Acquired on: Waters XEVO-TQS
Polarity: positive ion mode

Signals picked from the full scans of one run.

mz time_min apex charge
520.394 7.56 7.8e6 -
578.964 7.56 7.3e6 -
564.370 7.56 6.9e6 -
388.208 7.56 6.6e6 -
606.680 7.56 6.3e6 -
652.190 7.61 8.4e6 -
651.998 7.61 7.6e6 -
563.986 7.61 7.5e6 -
583.957 7.61 6.7e6 -
579.476 7.61 6.6e6 -
797.935 7.67 1.1e7 -
652.254 7.67 7.4e6 -
563.922 7.67 7.1e6 -
608.472 7.67 7.0e6 -
496.262 7.67 6.4e6 -
518.410 7.72 1.1e7 -
583.829 7.72 6.8e6 -
535.373 7.72 6.5e6 -
490.693 7.72 6.3e6 -
608.344 7.77 8.7e6 -
797.743 7.77 7.6e6 -
608.408 7.77 6.9e6 -
118.049 7.82 2.0e7 -
118.241 7.82 2.0e7 -
117.985 7.82 1.9e7 -
118.305 7.82 1.8e7 -
117.793 7.82 1.5e7 -
608.152 7.82 8.7e6 -
534.733 7.82 8.6e6 -
535.117 7.82 6.8e6 -
117.729 7.88 1.3e7 -
446.461 7.88 1.1e7 -
628.571 7.88 8.3e6 -
607.960 7.88 7.8e6 -
496.198 7.88 7.4e6 -
711.270 7.88 7.3e6 -
239.882 7.88 7.0e6 -
652.318 7.88 6.3e6 -
754.666 7.93 1.1e7 -
754.858 7.93 8.5e6 -
606.552 7.93 7.9e6 -
667.232 7.93 7.7e6 -
606.616 7.93 7.2e6 -
535.053 7.93 6.7e6 -
561.809 7.93 6.0e6 -
489.669 7.98 1.0e7 -
445.693 7.98 8.2e6 -
518.090 7.98 7.5e6 -
240.010 7.98 7.1e6 -
534.861 8.03 8.4e6 -
711.398 8.03 8.2e6 -
534.989 8.03 7.1e6 -
535.309 8.03 7.1e6 -
607.832 8.03 6.8e6 -
540.622 8.09 7.9e6 -
496.326 8.09 6.6e6 -
798.959 8.09 6.2e6 -
607.896 8.14 8.6e6 -
540.686 8.14 7.5e6 -
520.202 8.14 6.9e6 -
621.594 8.14 6.6e6 -
149.804 8.19 2.4e7 -
666.912 8.19 7.3e6 -
520.138 8.19 6.6e6 -
535.181 8.19 6.5e6 -
608.472 8.19 6.2e6 -
496.390 8.19 6.2e6 -
518.666 8.19 6.1e6 -
117.665 8.25 1.1e7 -
562.578 8.25 7.4e6 -
118.433 8.25 6.7e6 -
798.831 8.25 6.5e6 -
606.680 8.25 6.2e6 -
696.100 8.25 6.1e6 -
695.972 8.25 5.5e6 -
564.114 8.30 9.0e6 -
622.938 8.30 9.0e6 -
561.937 8.30 8.8e6 -
562.065 8.30 7.3e6 -
623.131 8.30 7.2e6 -
540.046 8.30 6.8e6 -
628.251 8.35 7.5e6 -
539.854 8.35 7.4e6 -
562.001 8.35 6.9e6 -
519.946 8.35 6.2e6 -
518.602 8.35 5.7e6 -
149.676 8.40 1.4e7 -
535.053 8.40 8.4e6 -
534.797 8.40 7.8e6 -
652.382 8.40 7.7e6 -
564.370 8.40 7.0e6 -
628.443 8.40 7.0e6 -
711.270 8.40 7.0e6 -
474.178 8.40 6.9e6 -
797.999 8.46 1.2e7 -
564.434 8.46 6.9e6 -
520.010 8.46 6.0e6 -
842.291 8.46 5.2e6 -
149.996 8.51 2.3e7 -
608.088 8.51 8.4e6 -
518.154 8.51 8.1e6 -
667.104 8.51 6.9e6 -
667.424 8.51 5.8e6 -
579.028 8.56 9.4e6 -
666.848 8.56 8.8e6 -
540.110 8.56 8.1e6 -
579.220 8.56 7.8e6 -
665.632 8.56 7.7e6 -
628.123 8.56 7.2e6 -
650.398 8.56 6.8e6 -
798.703 8.61 7.9e6 -
583.957 8.61 7.3e6 -
650.462 8.61 6.6e6 -
563.858 8.61 6.5e6 -
667.296 8.61 6.5e6 -
358.185 8.61 5.8e6 -
754.987 8.61 5.7e6 -
150.125 8.67 2.6e7 -
149.932 8.67 2.4e7 -
149.612 8.67 1.2e7 -
535.245 8.67 7.4e6 -
490.757 8.67 7.4e6 -
579.348 8.67 7.2e6 -
666.912 8.67 6.9e6 -
150.253 8.72 2.4e7 -
150.060 8.72 2.3e7 -
149.868 8.72 2.2e7 -
149.740 8.72 2.0e7 -
150.317 8.72 2.0e7 -
621.658 8.72 1.0e7 -
446.589 8.72 7.7e6 -
518.538 8.72 6.5e6 -
496.006 8.72 4.9e6 -
490.693 8.77 8.6e6 -
652.318 8.77 6.5e6 -
650.334 8.77 6.3e6 -
358.121 8.77 5.4e6 -
150.189 8.83 2.3e7 -
474.434 8.83 6.5e6 -
539.790 8.83 6.3e6 -
496.454 8.83 6.3e6 -
584.021 8.88 7.1e6 -
607.768 8.88 5.8e6 -
798.767 8.93 6.3e6 -
517.962 8.93 6.2e6 -
561.937 8.93 5.5e6 -
150.381 8.98 1.5e7 -
607.896 8.98 6.7e6 -
562.770 8.98 5.8e6 -
150.445 9.04 9.7e6 -
579.092 9.04 6.6e6 -
684.450 9.30 2.0e7 -
685.155 9.30 1.7e7 -
610.009 9.30 7.1e6 -
610.137 9.30 7.1e6 -
684.130 9.35 3.0e7 -
683.938 9.35 2.8e7 -
683.746 9.35 2.6e7 -
684.002 9.35 2.6e7 -
683.874 9.35 2.5e7 -
684.322 9.35 2.5e7 -
683.682 9.35 2.5e7 -
683.810 9.35 2.4e7 -
684.066 9.35 2.4e7 -
684.258 9.35 2.2e7 -
684.195 9.35 2.2e7 -
684.899 9.35 2.0e7 -
684.387 9.35 2.0e7 -
683.618 9.35 2.0e7 -
683.554 9.35 1.9e7 -
684.579 9.35 1.9e7 -
684.514 9.35 1.9e7 -
685.091 9.35 1.9e7 -
684.835 9.35 1.9e7 -
684.771 9.35 1.8e7 -
683.490 9.35 1.8e7 -
684.706 9.35 1.8e7 -
685.027 9.35 1.8e7 -
684.643 9.35 1.7e7 -
685.475 9.35 1.6e7 -
684.963 9.35 1.6e7 -
685.219 9.35 1.5e7 -
685.539 9.35 1.5e7 -
685.283 9.35 1.5e7 -
686.051 9.35 1.5e7 -
685.987 9.35 1.5e7 -
685.667 9.35 1.4e7 -
685.603 9.35 1.4e7 -
685.347 9.35 1.4e7 -
686.115 9.35 1.4e7 -
685.859 9.35 1.4e7 -
685.411 9.35 1.4e7 -
685.923 9.35 1.3e7 -
685.731 9.35 1.3e7 -
686.243 9.35 1.3e7 -
685.795 9.35 1.3e7 -
686.179 9.35 1.2e7 -
686.307 9.35 1.2e7 -
683.426 9.35 1.1e7 -
388.336 9.35 6.8e6 -
